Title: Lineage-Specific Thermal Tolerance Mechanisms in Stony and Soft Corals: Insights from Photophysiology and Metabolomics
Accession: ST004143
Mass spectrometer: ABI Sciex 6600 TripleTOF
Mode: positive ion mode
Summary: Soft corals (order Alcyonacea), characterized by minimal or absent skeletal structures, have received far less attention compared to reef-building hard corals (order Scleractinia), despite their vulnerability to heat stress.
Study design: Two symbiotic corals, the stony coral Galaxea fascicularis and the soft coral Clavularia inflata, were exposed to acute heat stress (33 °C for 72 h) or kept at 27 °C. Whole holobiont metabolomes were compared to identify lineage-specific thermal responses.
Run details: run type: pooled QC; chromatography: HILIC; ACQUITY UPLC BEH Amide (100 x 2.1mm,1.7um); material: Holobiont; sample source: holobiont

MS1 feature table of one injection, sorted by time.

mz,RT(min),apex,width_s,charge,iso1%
130.086,4.07,1.6e6,5,-,-
192.102,4.07,1.5e6,4,-,-
111.092,4.08,4.8e6,5,-,-
144.127,4.08,4.1e6,3,-,-
126.103,4.08,3.9e6,4,-,-
124.024,4.09,1.4e7,16,-,-
168.125,4.09,2.4e6,6,-,-
112.076,4.09,1.4e6,7,-,-
279.134,4.09,1.2e6,5,-,-
138.103,4.10,1.2e6,29,-,-
124.024,4.13,1.6e7,4,-,-
181.097,4.14,6.4e6,4,1,11
112.051,4.14,2.4e6,13,-,-
216.098,4.14,2.1e6,15,-,-
166.055,4.14,1.2e6,28,-,-
227.139,4.14,1.1e6,9,-,-
93.037,4.16,1.4e7,4,1,5
214.191,4.16,3.2e6,3,-,-
114.091,4.16,1.7e6,14,-,-
437.324,4.17,2.9e6,4,1,31
98.097,4.18,6.8e6,5,-,-
124.087,4.18,4.1e6,26,-,-
196.094,4.18,3.1e6,3,-,-
175.110,4.18,1.4e6,3,-,-
255.218,4.18,1.1e6,5,-,-
176.103,4.19,7.2e6,3,-,-
239.114,4.19,1.3e6,3,-,-
665.267,4.20,1.5e7,3,1,36
540.219,4.20,1.1e7,3,1,29
679.282,4.20,9.5e6,3,1,39
415.171,4.20,7.2e6,3,1,19
397.161,4.20,7.1e6,3,-,-
554.235,4.20,5.1e6,3,1,33
384.177,4.20,4.3e6,3,-,-
549.219,4.20,4.2e6,3,-,-
429.187,4.20,3.9e6,3,-,-
508.193,4.20,3.8e6,3,-,-
433.182,4.20,3.4e6,3,-,-
400.171,4.20,3.2e6,3,-,-
790.314,4.20,2.9e6,3,-,-
351.119,4.20,2.5e6,3,-,-
337.103,4.20,2.4e6,3,-,-
522.209,4.20,2.4e6,3,-,-
447.198,4.20,1.9e6,3,-,-
298.274,4.20,1.8e6,3,-,-
535.204,4.20,1.8e6,4,-,-
804.330,4.20,1.8e6,5,-,-
651.250,4.20,1.7e6,4,-,-
797.309,4.20,1.7e6,5,-,-
297.185,4.20,1.4e6,4,-,-
562.201,4.20,1.1e6,4,-,-
215.103,4.21,4.8e6,7,1,9
225.207,4.21,1.9e6,13,-,-
259.202,4.22,7.8e6,4,1,16
244.154,4.22,1.2e6,6,-,-
176.128,4.23,2.3e6,3,-,-
440.003,4.23,1.4e6,16,1,35
226.144,4.24,2.5e6,4,-,-
234.149,4.25,7.9e6,4,1,15
282.014,4.25,7.4e6,23,1,19
126.078,4.25,6.9e6,21,-,-
256.965,4.25,4.8e6,17,1,12
112.062,4.25,2.9e6,18,-,-
337.103,4.25,2.0e6,5,-,-
398.976,4.25,1.7e6,15,-,-
351.119,4.25,1.7e6,6,-,-
298.274,4.25,1.6e6,3,-,-
414.187,4.25,1.5e6,3,-,-
414.954,4.25,1.4e6,15,-,-
398.164,4.25,1.3e6,5,-,-
203.103,4.25,1.2e6,12,-,-
75.055,4.25,1.1e6,16,-,-
104.107,4.27,1.3e7,5,1,6
297.991,4.27,9.4e6,17,-,-
665.267,4.27,8.1e6,4,1,32
540.219,4.27,7.5e6,3,1,28
415.171,4.27,6.5e6,5,1,20
98.071,4.27,6.3e6,14,-,-
679.282,4.27,4.8e6,4,-,-
384.177,4.27,4.7e6,5,-,-
429.187,4.27,3.1e6,3,-,-
400.172,4.27,2.9e6,3,-,-
549.219,4.27,2.8e6,3,-,-
323.040,4.27,2.5e6,18,1,17
423.137,4.27,2.2e6,6,-,-
300.024,4.27,2.2e6,17,1,17
284.047,4.27,1.9e6,21,-,-
522.208,4.27,1.8e6,5,-,-
307.063,4.27,1.6e6,21,-,-
437.153,4.27,1.6e6,7,-,-
156.102,4.27,1.3e6,5,-,-
84.056,4.29,3.5e6,38,-,-
161.094,4.29,2.0e6,2,-,-
125.071,4.29,1.8e6,30,-,-
192.123,4.29,1.2e6,19,-,-
98.097,4.30,1.3e7,3,1,7
167.085,4.30,1.1e7,3,1,8
83.060,4.30,7.3e6,20,-,-
85.029,4.30,6.4e6,4,-,-
173.081,4.30,3.7e6,4,-,-
